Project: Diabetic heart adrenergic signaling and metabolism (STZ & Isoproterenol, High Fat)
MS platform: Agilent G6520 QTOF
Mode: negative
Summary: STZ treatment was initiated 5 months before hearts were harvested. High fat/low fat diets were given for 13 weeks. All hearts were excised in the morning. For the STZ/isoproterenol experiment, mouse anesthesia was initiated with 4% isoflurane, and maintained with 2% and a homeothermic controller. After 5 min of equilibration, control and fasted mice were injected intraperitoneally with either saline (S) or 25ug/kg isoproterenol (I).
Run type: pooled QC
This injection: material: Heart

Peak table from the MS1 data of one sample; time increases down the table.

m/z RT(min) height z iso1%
358.784 12.89 2.4e3 - -
312.779 12.89 2.0e3 - -
156.904 12.89 1.7e3 - -
350.770 12.89 1.7e3 - -
280.222 12.89 1.4e3 - -
432.717 12.89 1.4e3 - -
360.780 12.89 8.1e2 - -
366.744 12.90 1.4e3 - -
296.805 12.92 2.2e3 - -
214.858 12.92 1.1e3 - -
354.764 12.92 9.5e2 - -
430.718 12.92 8.3e2 - -
280.830 12.92 8.2e2 - -
290.075 12.94 2.5e3 - -
337.061 12.94 2.2e3 - -
923.472 12.94 8.7e2 - -
961.443 12.94 8.5e2 - -
983.483 12.94 8.2e2 - -
252.880 12.94 8.2e2 - -
386.710 12.94 8.1e2 - -
60.989 12.95 1.8e3 - -
248.959 12.95 1.0e3 - -
414.748 12.95 9.7e2 - -
238.848 12.97 3.1e3 - -
368.739 12.97 1.8e3 - -
352.767 12.97 1.6e3 - -
132.931 12.99 3.3e3 - -
448.698 12.99 8.1e2 - -
374.759 13.00 1.7e3 - -
145.051 13.00 1.4e3 - -
961.436 13.00 8.6e2 - -
195.040 13.04 3.5e3 - -
416.743 13.04 1.1e3 - -
176.035 13.05 8.9e2 - -
270.838 13.07 1.2e3 - -
434.708 13.07 9.5e2 - -
282.240 13.10 1.1e3 - -
426.700 13.10 9.4e2 - -
496.691 13.12 8.3e2 - -
72.965 13.14 1.5e3 - -
196.911 13.14 1.4e3 - -
862.446 13.14 1.1e3 1 46
230.898 13.14 8.2e2 - -
292.814 13.17 2.9e3 - -
302.767 13.19 8.1e2 - -
117.011 13.20 1.6e3 - -
180.942 13.20 1.0e3 - -
212.861 13.20 9.4e2 - -
241.082 13.20 8.4e2 - -
241.084 13.22 8.8e2 - -
260.102 13.24 1.6e3 - -
384.711 13.24 9.4e2 - -
188.894 13.25 1.6e3 - -
362.033 13.25 1.0e3 - -
248.961 13.27 1.0e3 - -
862.433 13.27 8.9e2 1 76
196.913 13.29 1.1e3 - -
116.028 13.29 9.7e2 - -
515.262 13.29 8.5e2 - -
270.837 13.32 1.1e3 - -
368.739 13.38 1.5e3 - -
433.277 13.38 1.0e3 - -
116.957 13.40 2.2e3 - -
370.737 13.45 1.0e3 - -
635.184 13.45 8.4e2 - -
442.117 13.47 1.2e3 - -
443.117 13.48 1.3e3 - -
137.027 13.48 8.3e2 - -
864.536 13.50 8.3e2 - -
280.222 13.52 1.2e3 - -
487.261 13.53 1.4e3 - -
325.013 13.53 8.3e2 - -
282.236 13.57 1.0e3 - -
405.141 13.57 8.7e2 - -
959.941 13.58 1.2e3 - -
1112.951 13.60 9.5e2 - -
334.803 13.60 9.4e2 - -
503.254 13.62 9.8e2 - -
862.447 13.62 8.8e2 1 53
212.864 13.63 1.1e3 - -
116.955 13.65 1.6e3 - -
333.046 13.70 2.0e3 - -
260.866 13.72 1.0e3 - -
515.262 13.72 8.7e2 - -
390.116 13.72 8.4e2 - -
248.961 13.73 1.1e3 - -
433.275 13.73 1.1e3 - -
374.754 13.75 1.0e3 - -
196.909 13.75 9.2e2 - -
470.239 13.75 8.1e2 - -
156.905 13.77 1.5e3 - -
204.961 13.77 1.1e3 - -
489.255 13.77 1.0e3 - -
188.896 13.77 9.0e2 - -
301.868 13.85 1.2e3 - -
299.871 13.85 9.3e2 - -
243.907 13.87 4.4e3 - -
227.934 13.87 3.5e3 - -
307.886 13.87 2.6e3 - -
245.905 13.87 2.4e3 - -
229.932 13.87 1.6e3 - -
275.937 13.87 1.4e3 - -
283.900 13.87 9.2e2 - -
291.910 13.88 2.7e3 - -
209.968 13.88 2.6e3 - -
189.978 13.88 2.3e3 - -
511.953 13.88 1.9e3 - -
251.977 13.88 1.5e3 - -
495.977 13.88 1.4e3 - -
436.879 13.88 1.1e3 - -
211.961 13.88 1.1e3 - -
309.886 13.88 8.1e2 - -
346.974 13.90 2.9e3 - -
267.950 13.90 2.2e3 - -
364.946 13.90 1.5e3 - -
309.016 13.90 1.2e3 - -
191.975 13.90 9.4e2 - -
473.998 13.92 2.5e3 - -
571.893 13.92 1.0e3 - -
965.588 13.92 1.0e3 1 53
517.960 13.92 8.3e2 - -
170.094 13.92 8.1e2 - -
525.971 13.93 2.5e3 - -
134.887 13.93 2.4e3 - -
531.971 13.93 1.2e3 - -
488.015 13.93 1.1e3 - -
360.985 13.95 3.5e3 - -
356.979 13.95 2.1e3 - -
509.993 13.95 2.0e3 - -
547.953 13.95 1.6e3 - -
323.032 13.95 1.6e3 - -
377.960 13.95 1.2e3 - -
539.986 13.98 2.6e3 - -
561.967 13.98 2.0e3 - -
524.009 13.98 1.9e3 - -
394.934 13.98 1.8e3 - -
541.977 13.98 9.3e2 - -
545.996 14.00 1.1e3 - -
583.950 14.00 1.0e3 - -
355.989 14.00 9.8e2 - -
784.930 14.00 8.5e2 - -
337.048 14.01 3.7e3 1 16
281.965 14.01 2.5e3 - -
613.933 14.03 2.7e3 - -
560.006 14.03 2.2e3 1 21
581.981 14.03 8.2e2 - -
575.980 14.05 4.2e3 1 22
203.994 14.05 4.0e3 - -
591.953 14.05 2.6e3 1 22
597.961 14.05 1.9e3 1 19
553.997 14.05 1.9e3 1 20
221.963 14.05 1.7e3 - -
577.968 14.05 1.4e3 - -
538.022 14.05 1.4e3 - -
629.911 14.05 1.4e3 - -
359.027 14.05 8.7e2 - -
219.966 14.06 4.0e3 - -
391.977 14.06 2.2e3 - -
448.933 14.06 9.3e2 - -
798.935 14.06 9.2e2 - -
259.920 14.08 3.0e3 - -
464.907 14.08 2.0e3 - -
243.946 14.08 1.9e3 - -
265.991 14.08 1.7e3 - -
480.881 14.08 1.2e3 - -
979.606 14.08 1.1e3 - -
323.902 14.08 9.2e2 - -
305.926 14.10 2.7e3 - -
321.900 14.10 2.5e3 - -
225.975 14.10 1.2e3 - -
446.942 14.10 8.9e2 - -
136.882 14.10 8.7e2 - -
241.950 14.11 4.3e3 - -
223.982 14.11 3.4e3 - -
361.892 14.13 1.2e3 - -
289.954 14.13 1.0e3 - -
315.878 14.13 9.7e2 - -
379.860 14.15 1.1e3 - -
313.887 14.15 9.0e2 - -
418.049 14.16 9.0e2 - -
461.262 14.18 8.9e2 - -
260.869 14.18 8.3e2 - -
443.114 14.20 9.4e2 - -
238.850 14.21 1.6e3 - -
292.813 14.21 1.4e3 - -
256.224 14.21 1.1e3 - -
442.118 14.21 8.1e2 - -
116.953 14.23 1.7e3 - -
419.046 14.25 3.0e3 1 20
60.989 14.25 1.7e3 - -
160.052 14.25 1.5e3 - -
310.783 14.25 1.3e3 - -
603.938 14.25 1.2e3 - -
292.815 14.25 1.1e3 - -
358.783 14.25 1.0e3 - -
441.114 14.26 2.1e3 - -
278.835 14.26 1.3e3 - -
260.866 14.26 1.1e3 - -
196.912 14.26 9.0e2 - -
204.902 14.28 2.6e3 - -
276.840 14.28 1.8e3 - -
342.810 14.28 9.2e2 - -
156.906 14.30 1.3e3 - -
188.895 14.30 9.1e2 - -
228.835 14.30 8.8e2 - -
154.911 14.31 4.5e3 - -
110.892 14.31 1.4e3 - -
132.929 14.33 1.6e3 - -
296.807 14.33 1.0e3 - -
461.256 14.35 1.1e3 - -
487.080 14.36 3.6e3 1 22
525.039 14.36 2.5e3 - -
523.057 14.36 1.4e3 1 32
310.779 14.36 8.5e2 - -
562.014 14.38 2.6e3 1 35
437.058 14.38 1.4e3 - -
222.875 14.38 1.3e3 - -
345.075 14.38 1.2e3 - -
736.004 14.40 1.7e3 1 35
722.015 14.40 1.4e3 - -
720.034 14.40 1.0e3 - -
662.077 14.41 3.8e3 1 24
108.895 14.41 1.7e3 - -
563.009 14.41 1.1e3 - -
138.933 14.43 4.3e3 - -
212.863 14.43 8.2e2 - -
294.808 14.45 1.7e3 - -
651.920 14.45 8.7e2 - -
983.970 14.46 1.5e3 - -
256.223 14.46 1.0e3 - -
515.262 14.46 8.9e2 - -
72.964 14.50 1.2e3 - -
381.072 14.50 9.2e2 - -
253.037 14.53 1.3e3 - -
154.906 14.58 3.5e3 - -
247.029 14.60 1.2e3 - -
145.052 14.60 9.9e2 - -
154.933 14.61 2.9e3 - -
282.237 14.63 9.0e2 - -
443.113 14.64 1.0e3 - -
238.852 14.69 1.3e3 - -
260.867 14.69 8.7e2 - -
210.989 14.71 9.3e2 - -
325.010 14.74 8.8e2 - -
292.813 14.78 1.0e3 - -
515.263 14.81 1.0e3 - -
938.971 14.83 9.1e2 - -
247.028 14.84 1.1e3 - -
176.035 14.88 8.3e2 - -
294.806 14.89 1.1e3 - -
245.074 14.93 3.7e3 - -
399.013 14.94 1.3e3 - -
249.020 14.98 9.1e2 - -
260.870 15.03 8.1e2 - -
261.006 15.04 1.0e3 - -
154.927 15.06 3.4e3 - -
276.977 15.06 2.1e3 - -
146.032 15.06 1.1e3 - -
248.960 15.09 8.1e2 - -
156.902 15.13 8.2e2 - -
154.931 15.14 3.4e3 - -
282.240 15.14 1.0e3 - -
154.936 15.29 3.5e3 - -
272.042 15.31 1.7e3 - -
289.102 15.32 4.0e3 1 15
447.253 15.34 1.0e3 - -
311.083 15.34 8.3e2 - -
482.990 15.36 2.8e3 1 17
327.052 15.36 1.0e3 - -
518.963 15.36 9.5e2 - -
467.016 15.37 1.9e3 - -
388.112 15.39 1.2e3 - -
345.073 15.41 1.3e3 - -
387.101 15.42 2.8e3 - -
122.960 15.44 1.2e3 - -
488.260 15.52 9.3e2 - -
249.021 15.54 1.0e3 - -
286.895 15.56 8.1e2 - -
345.065 15.59 1.4e3 - -
515.266 15.59 1.2e3 - -
346.015 15.61 1.1e3 - -
501.247 15.61 9.9e2 - -
529.267 15.61 8.9e2 - -
145.052 15.62 1.1e3 - -
472.231 15.62 8.2e2 - -
122.973 15.64 2.1e3 - -
78.953 15.64 1.7e3 - -
470.236 15.64 1.5e3 - -
329.055 15.64 9.7e2 - -
282.238 15.64 9.0e2 - -
473.245 15.64 8.5e2 - -
143.038 15.66 1.5e3 - -
401.972 15.66 1.0e3 - -
244.047 15.66 9.3e2 - -
347.071 15.66 8.2e2 - -
96.963 15.67 2.7e3 - -
365.999 15.67 1.2e3 - -
503.253 15.67 1.1e3 - -
182.048 15.69 3.2e3 - -
407.262 15.69 1.7e3 - -
272.075 15.71 4.0e3 - -
242.067 15.71 2.2e3 - -
513.275 15.71 1.2e3 - -
381.969 15.71 1.0e3 - -
487.263 15.72 2.5e3 - -
95.955 15.72 1.2e3 - -
167.027 15.72 8.7e2 - -
274.040 15.74 1.6e3 - -
345.059 15.74 1.5e3 - -
288.052 15.74 9.3e2 - -
256.222 15.76 9.3e2 - -
228.087 15.76 9.1e2 - -
581.346 15.76 8.1e2 - -
489.258 15.79 1.7e3 1 39
255.062 15.82 1.3e3 - -
247.029 15.86 2.0e3 - -
274.043 15.87 1.1e3 - -
136.929 15.89 1.1e3 - -
198.942 15.90 1.2e3 - -
345.072 15.92 1.6e3 - -
280.223 15.94 1.4e3 - -
515.263 15.94 9.7e2 - -
122.965 15.97 1.3e3 - -
249.020 15.99 9.9e2 - -
489.254 16.00 1.3e3 - -
449.271 16.02 8.8e2 - -
156.931 16.04 1.1e3 - -
274.037 16.07 1.1e3 - -
444.224 16.07 1.0e3 - -
714.138 16.09 1.5e3 1 50
145.051 16.10 8.7e2 - -
488.264 16.10 8.6e2 - -
234.911 16.14 8.3e2 - -
472.231 16.15 8.1e2 - -
501.245 16.19 9.3e2 - -
280.221 16.22 9.7e2 - -
196.896 16.22 9.4e2 - -
197.956 16.25 1.0e3 - -
515.264 16.25 8.3e2 - -
78.953 16.27 2.7e3 - -
513.274 16.27 9.7e2 - -
198.943 16.29 1.3e3 - -
234.909 16.29 1.2e3 - -
161.984 16.29 1.1e3 - -
470.238 16.30 1.2e3 - -
132.928 16.30 9.8e2 - -
345.073 16.32 1.3e3 - -
274.040 16.32 1.2e3 - -
249.020 16.34 1.0e3 - -
449.270 16.35 1.3e3 - -
156.933 16.35 8.8e2 - -
461.255 16.37 1.5e3 - -
280.225 16.40 1.1e3 - -
122.961 16.42 1.7e3 - -
513.281 16.42 8.5e2 - -
174.944 16.44 8.6e2 - -
134.886 16.45 1.5e3 - -
489.252 16.49 1.1e3 - -
328.043 16.57 1.3e3 - -
435.269 16.57 8.7e2 - -
447.259 16.58 9.2e2 - -
112.044 16.60 1.1e3 - -
327.008 16.60 1.0e3 - -
292.879 16.62 9.2e2 - -
280.223 16.63 1.1e3 - -
132.927 16.63 9.0e2 - -
714.140 16.67 1.9e3 - -
461.255 16.70 1.5e3 - -
256.225 16.70 1.1e3 - -
234.909 16.78 1.4e3 - -
339.023 16.78 8.8e2 - -
194.898 16.83 1.4e3 - -
141.007 16.83 8.6e2 - -
325.009 16.85 1.7e3 - -
248.960 16.85 9.0e2 - -
247.029 16.87 1.9e3 - -
287.897 16.87 8.2e2 - -
156.933 16.88 8.1e2 - -
327.006 16.92 9.3e2 - -
116.950 16.93 1.4e3 - -
938.967 16.93 1.1e3 - -
345.072 16.98 1.4e3 - -
435.262 17.05 9.2e2 - -
449.276 17.07 9.0e2 1 39
513.273 17.07 8.6e2 - -
155.938 17.07 8.3e2 - -
345.074 17.12 1.4e3 - -
256.223 17.13 1.0e3 - -
194.899 17.15 1.5e3 - -
174.946 17.17 9.8e2 - -
470.239 17.25 8.8e2 - -
449.271 17.25 8.7e2 - -
160.832 17.30 8.1e2 - -
325.006 17.31 1.6e3 - -
447.255 17.35 1.1e3 - -
122.960 17.36 1.3e3 - -
461.254 17.45 1.9e3 - -
214.904 17.55 1.4e3 - -
434.278 17.60 1.0e3 - -
173.947 17.68 1.2e3 - -
